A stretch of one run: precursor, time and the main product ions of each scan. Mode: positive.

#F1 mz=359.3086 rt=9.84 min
"mz","Intensity"
"77.036","59"
"81.069","270"
"95.083","1000"
"97.100","99"
"109.099","613"
"110.104","47"
"123.115","229"
"137.133","107"
"268.303","46"
"281.283","50"

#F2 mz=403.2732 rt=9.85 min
"mz","Intensity"
"79.054","162"
"113.060","1000"
"115.963","349"
"117.957","203"
"125.017","285"
"135.111","268"
"137.059","211"
"163.072","193"
"177.089","240"
"225.073","174"

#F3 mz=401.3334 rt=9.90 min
"mz","Intensity"
"109.064","48"
"137.058","1000"
"138.062","70"
"149.097","23"
"151.076","35"
"163.075","128"
"177.090","311"
"178.093","48"
"191.107","119"
"192.111","27"

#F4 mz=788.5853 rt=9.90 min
"mz","Intensity"
"184.072","1000"
"185.075","48"
"236.162","35"
"250.179","131"
"266.173","38"
"403.282","138"
"404.283","98"
"405.288","41"
"785.464","52"
"786.596","41"

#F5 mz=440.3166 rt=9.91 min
"mz","Intensity"
"158.033","1000"
"159.038","77"
"160.049","83"
"165.095","67"
"176.041","95"
"190.998","83"
"199.081","93"
"305.279","409"
"306.280","87"
"438.193","84"

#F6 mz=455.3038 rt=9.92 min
"mz","Intensity"
"85.026","111"
"121.065","36"
"139.072","36"
"160.988","44"
"173.020","1000"
"174.022","120"
"174.995","41"
"175.037","46"
"195.065","40"
"305.282","51"

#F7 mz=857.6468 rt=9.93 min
"mz","Intensity"
"137.055","21"
"305.281","28"
"379.279","22"
"440.326","1000"
"441.266","28"
"441.333","763"
"442.334","119"
"485.364","23"
"598.429","65"
"691.407","32"

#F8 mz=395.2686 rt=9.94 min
"mz","Intensity"
"130.999","209"
"145.015","195"
"148.961","215"
"170.993","292"
"173.010","296"
"174.989","1000"
"176.986","250"
"177.003","283"
"185.013","223"
"189.006","652"

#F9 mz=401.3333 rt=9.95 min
"mz","Intensity"
"109.064","63"
"121.063","26"
"137.059","1000"
"138.061","97"
"151.075","49"
"163.076","114"
"177.090","237"
"178.093","44"
"191.105","115"

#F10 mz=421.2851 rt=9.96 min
"mz","Intensity"
"95.080","121"
"136.038","1000"
"137.043","225"
"152.033","234"
"153.035","143"
"295.189","133"
"313.206","200"
"331.215","307"
"419.292","126"
"421.287","381"

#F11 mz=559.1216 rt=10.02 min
"mz","Intensity"
"223.058","59"
"225.047","76"
"226.043","31"
"227.042","36"
"287.007","84"
"299.058","37"
"300.057","38"
"301.055","50"
"357.074","61"
"559.129","1000"

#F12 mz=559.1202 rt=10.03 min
"mz","Intensity"
"223.065","987"
"224.065","398"
"225.042","1000"
"226.044","447"
"227.041","457"
"285.008","381"
"287.007","530"
"299.064","603"
"301.058","627"
"357.066","979"

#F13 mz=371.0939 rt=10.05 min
"mz","Intensity"
"167.054","104"
"266.999","419"
"268.978","385"
"281.051","115"
"283.031","207"
"285.010","1000"
"286.010","190"
"287.006","139"
"299.060","564"
"300.064","109"

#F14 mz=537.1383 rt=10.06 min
"mz","Intensity"
"223.063","575"
"225.042","699"
"266.999","242"
"281.050","168"
"285.009","1000"
"286.011","226"
"299.062","647"
"355.069","875"
"356.071","273"
"357.068","179"

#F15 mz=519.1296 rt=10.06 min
"mz","Intensity"
"149.043","312"
"167.055","377"
"225.042","122"
"239.094","144"
"281.054","225"
"283.032","121"
"299.061","1000"
"300.061","302"
"301.060","161"
"344.975","289"

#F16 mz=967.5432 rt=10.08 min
"mz","Intensity"
"517.615","503"
"659.349","720"
"711.317","1000"
"805.501","637"
"827.488","790"

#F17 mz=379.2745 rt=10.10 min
"mz","Intensity"
"95.081","56"
"107.086","61"
"109.065","130"
"123.082","125"
"179.144","1000"
"180.145","150"
"191.001","67"
"193.159","144"
"377.306","133"
"379.280","711"

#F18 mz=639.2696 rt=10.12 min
"mz","Intensity"
"465.226","190"
"480.254","170"
"503.245","73"
"521.256","88"
"565.245","1000"
"566.245","356"
"567.246","67"
"580.270","228"
"581.273","71"
"607.254","80"

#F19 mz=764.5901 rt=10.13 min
"mz","Intensity"
"184.069","75"
"221.170","45"
"236.158","41"
"250.178","129"
"379.281","1000"
"380.285","274"
"381.292","42"
"407.312","383"
"408.317","127"
"653.438","43"

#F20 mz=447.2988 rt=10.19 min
"mz","Intensity"
"91.050","202"
"107.083","345"
"121.101","266"
"123.121","195"
"135.120","199"
"149.095","1000"
"165.092","388"
"218.082","185"
"307.282","156"
"387.286","579"

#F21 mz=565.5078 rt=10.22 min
"mz","Intensity"
"121.099","235"
"135.116","424"
"149.132","262"
"153.127","182"
"163.148","195"
"177.163","178"
"191.177","181"
"247.241","620"
"265.252","1000"
"266.255","220"

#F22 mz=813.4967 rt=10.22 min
"mz","Intensity"
"184.071","395"
"185.073","23"
"519.295","148"
"520.292","71"
"535.287","146"
"536.282","36"
"537.256","17"
"810.489","20"
"811.486","64"
"813.508","1000"

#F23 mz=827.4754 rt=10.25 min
"mz","Intensity"
"243.078","128"
"331.187","154"
"447.310","847"
"519.294","558"
"520.302","97"
"521.299","148"
"549.267","1000"
"550.269","168"
"551.284","117"
"825.495","146"

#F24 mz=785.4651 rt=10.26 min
"mz","Intensity"
"184.072","1000"
"185.074","44"
"317.207","32"
"491.260","160"
"492.265","56"
"505.236","23"
"519.289","28"
"535.286","65"
"536.285","26"
"783.465","149"

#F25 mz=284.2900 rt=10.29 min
"mz","Intensity"
"93.068","177"
"95.082","103"
"97.063","160"
"107.085","276"
"109.100","362"
"121.100","227"
"135.115","176"
"163.151","97"
"191.179","129"
"284.293","1000"

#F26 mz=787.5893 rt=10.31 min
"mz","Intensity"
"184.073","1000"
"185.076","69"
"317.209","28"
"403.279","64"
"405.297","908"
"406.300","240"
"491.260","99"
"492.262","38"
"535.282","32"
"785.479","494"

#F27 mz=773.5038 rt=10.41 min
"mz","Intensity"
"147.117","228"
"241.196","268"
"259.204","789"
"260.207","213"
"261.220","211"
"333.242","362"
"335.258","992"
"336.262","204"
"611.466","1000"
"612.470","469"

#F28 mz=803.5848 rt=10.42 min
"mz","Intensity"
"184.078","32"
"285.240","46"
"361.268","56"
"405.297","681"
"406.298","161"
"419.278","69"
"421.291","1000"
"422.296","289"
"423.298","37"
"423.335","23"

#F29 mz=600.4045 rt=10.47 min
"mz","Intensity"
"133.099","121"
"145.100","127"
"163.109","124"
"165.090","481"
"181.120","152"
"203.142","316"
"221.153","1000"
"247.172","162"
"340.238","244"
"440.291","230"

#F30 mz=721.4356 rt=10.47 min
"mz","Intensity"
"184.072","499"
"247.129","153"
"281.184","146"
"313.284","150"
"465.211","1000"
"466.218","147"
"467.210","127"
"497.305","332"
"499.319","123"
"719.489","138"

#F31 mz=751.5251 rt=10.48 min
"mz","Intensity"
"147.114","172"
"159.114","137"
"175.149","158"
"241.198","168"
"259.204","1000"
"313.274","973"
"314.278","265"
"333.244","487"
"334.247","211"
"589.476","232"

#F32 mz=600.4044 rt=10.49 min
"mz","Intensity"
"145.101","123"
"165.090","452"
"181.120","149"
"203.142","238"
"221.153","1000"
"222.156","138"
"247.169","134"
"287.201","145"
"340.239","231"
"440.291","128"

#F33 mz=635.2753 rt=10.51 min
"mz","Intensity"
"446.209","52"
"475.207","88"
"487.210","109"
"547.267","103"
"548.275","68"
"575.266","1000"
"576.270","327"
"577.263","76"
"607.284","194"
"608.289","107"

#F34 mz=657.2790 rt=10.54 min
"mz","Intensity"
"510.258","413"
"511.270","409"
"537.251","1000"
"538.251","559"
"581.274","566"
"597.271","808"
"598.269","424"
"613.302","617"
"625.263","613"
"657.273","395"

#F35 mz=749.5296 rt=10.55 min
"mz","Intensity"
"133.100","139"
"145.102","137"
"147.117","143"
"231.211","110"
"239.238","119"
"259.206","373"
"313.273","335"
"333.246","249"
"589.483","111"
"749.538","1000"

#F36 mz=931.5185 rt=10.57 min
"mz","Intensity"
"261.230","174"
"653.313","1000"
"654.316","188"
"681.339","400"
"769.486","176"

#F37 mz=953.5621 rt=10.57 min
"mz","Intensity"
"238.046","305"
"260.220","292"
"333.245","344"
"335.256","451"
"591.497","341"
"659.354","640"
"697.343","815"
"697.393","458"
"698.356","425"
"813.501","1000"

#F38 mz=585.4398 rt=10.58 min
"mz","Intensity"
"107.084","658"
"109.098","796"
"121.099","588"
"133.099","584"
"135.116","493"
"145.100","1000"
"157.101","525"
"171.116","486"
"173.134","607"
"335.257","533"

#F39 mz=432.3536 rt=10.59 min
"mz","Intensity"
"122.069","40"
"150.065","245"
"151.073","1000"
"152.081","198"
"175.075","88"
"191.106","330"
"192.108","88"
"205.123","39"
"414.348","452"
"415.353","132"

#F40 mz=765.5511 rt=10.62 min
"mz","Intensity"
"215.181","61"
"309.253","119"
"337.250","109"
"355.263","589"
"356.266","141"
"357.278","1000"
"358.280","194"
"373.272","128"
"729.539","108"
"730.562","63"

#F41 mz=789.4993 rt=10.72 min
"mz","Intensity"
"184.072","1000"
"185.074","104"
"219.173","442"
"220.177","90"
"275.201","126"
"335.258","502"
"336.261","135"
"349.234","98"
"609.449","189"
"787.150","79"

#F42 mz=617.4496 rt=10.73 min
"mz","Intensity"
"145.099","107"
"163.112","192"
"331.954","94"
"393.967","96"
"413.979","109"
"415.973","175"
"477.985","201"
"540.006","429"
"558.013","254"
"617.458","1000"

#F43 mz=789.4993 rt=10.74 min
"mz","Intensity"
"133.100","83"
"184.073","765"
"219.173","1000"
"220.177","126"
"275.200","356"
"335.257","837"
"336.261","189"
"349.233","182"
"609.451","313"
"610.454","149"

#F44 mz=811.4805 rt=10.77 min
"mz","Intensity"
"184.072","1000"
"185.076","54"
"315.192","263"
"335.257","51"
"519.292","611"
"520.293","148"
"533.272","504"
"534.277","162"
"808.525","75"
"809.519","48"

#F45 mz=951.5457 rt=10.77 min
"mz","Intensity"
"209.076","697"
"313.286","463"
"329.132","408"
"659.353","612"
"660.386","503"
"695.319","602"
"811.458","503"
"811.507","1000"
"812.496","955"
"813.515","503"

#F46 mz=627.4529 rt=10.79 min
"mz","Intensity"
"182.048","465"
"219.171","336"
"275.203","321"
"546.261","799"
"547.259","604"
"574.249","468"
"606.280","599"
"607.282","269"
"624.033","1000"
"624.287","291"

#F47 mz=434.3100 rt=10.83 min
"mz","Intensity"
"123.083","148"
"142.077","124"
"145.101","104"
"151.074","1000"
"159.117","109"
"169.101","96"
"171.115","165"
"189.125","152"
"191.105","141"
"195.114","146"

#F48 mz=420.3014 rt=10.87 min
"mz","Intensity"
"108.044","163"
"110.058","83"
"135.114","47"
"136.038","1000"
"138.049","34"
"154.047","75"
"159.116","45"
"164.030","62"
"376.318","46"
"402.301","149"

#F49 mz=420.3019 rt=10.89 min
"mz","Intensity"
"108.043","193"
"110.059","105"
"136.038","1000"
"137.042","47"
"138.054","55"
"154.049","98"
"206.082","35"
"234.111","43"
"376.322","53"
"402.300","175"

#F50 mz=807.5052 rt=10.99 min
"mz","Intensity"
"146.979","53"
"180.102","49"
"184.072","1000"
"301.147","80"
"333.198","41"
"405.295","112"
"423.306","99"
"462.206","51"
"497.307","78"
"551.287","47"

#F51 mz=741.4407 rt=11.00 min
"mz","Intensity"
"184.071","518"
"193.082","156"
"277.173","208"
"351.203","155"
"469.274","155"
"491.265","849"
"492.269","392"
"613.469","175"
"629.440","1000"
"630.440","443"

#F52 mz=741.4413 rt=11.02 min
"mz","Intensity"
"184.073","76"
"185.040","44"
"307.240","85"
"341.162","48"
"469.277","65"
"491.261","1000"
"492.266","187"
"493.274","54"
"629.438","211"
"630.447","73"

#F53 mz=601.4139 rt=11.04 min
"mz","Intensity"
"133.099","151"
"145.100","174"
"157.099","136"
"165.091","589"
"181.120","134"
"203.142","266"
"221.153","1000"
"222.156","184"
"247.169","162"
"340.240","208"

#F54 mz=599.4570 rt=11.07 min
"mz","Intensity"
"145.102","305"
"147.081","196"
"147.113","240"
"157.100","316"
"165.090","720"
"181.121","234"
"203.141","378"
"221.153","1000"
"247.167","273"
"340.237","300"

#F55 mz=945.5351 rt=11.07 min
"mz","Intensity"
"365.111","418"
"667.329","610"
"668.331","451"
"681.348","1000"
"682.328","559"
"683.345","540"

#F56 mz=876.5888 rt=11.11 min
"mz","Intensity"
"262.253","1000"
"263.256","221"
"272.258","71"
"280.265","161"
"516.474","412"
"517.491","167"
"518.493","64"
"534.485","133"
"535.482","150"
"858.586","114"

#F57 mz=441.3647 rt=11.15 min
"mz","Intensity"
"135.081","339"
"135.117","587"
"149.133","307"
"177.169","403"
"189.171","342"
"215.178","309"
"233.190","945"
"235.167","505"
"287.238","1000"
"423.360","324"

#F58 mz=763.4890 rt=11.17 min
"mz","Intensity"
"117.072","36"
"184.072","1000"
"185.077","65"
"297.182","38"
"311.253","50"
"313.275","73"
"507.255","49"
"520.391","39"
"652.471","43"
"763.488","354"

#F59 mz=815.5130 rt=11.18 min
"mz","Intensity"
"184.073","1000"
"185.075","246"
"196.058","56"
"233.150","54"
"295.148","56"
"380.307","57"
"521.305","139"
"523.339","56"
"535.291","90"
"813.510","54"

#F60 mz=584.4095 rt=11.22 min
"mz","Intensity"
"119.084","500"
"145.100","564"
"157.099","683"
"159.114","509"
"165.090","329"
"183.117","496"
"197.132","544"
"221.151","1000"
"352.237","389"
"504.357","396"

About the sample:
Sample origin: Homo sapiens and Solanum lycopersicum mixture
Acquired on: maXis
Material: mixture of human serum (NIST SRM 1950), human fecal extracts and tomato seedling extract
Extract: 70/30 methanol/water, SPE Oasis HLB
Serum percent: 0
Study: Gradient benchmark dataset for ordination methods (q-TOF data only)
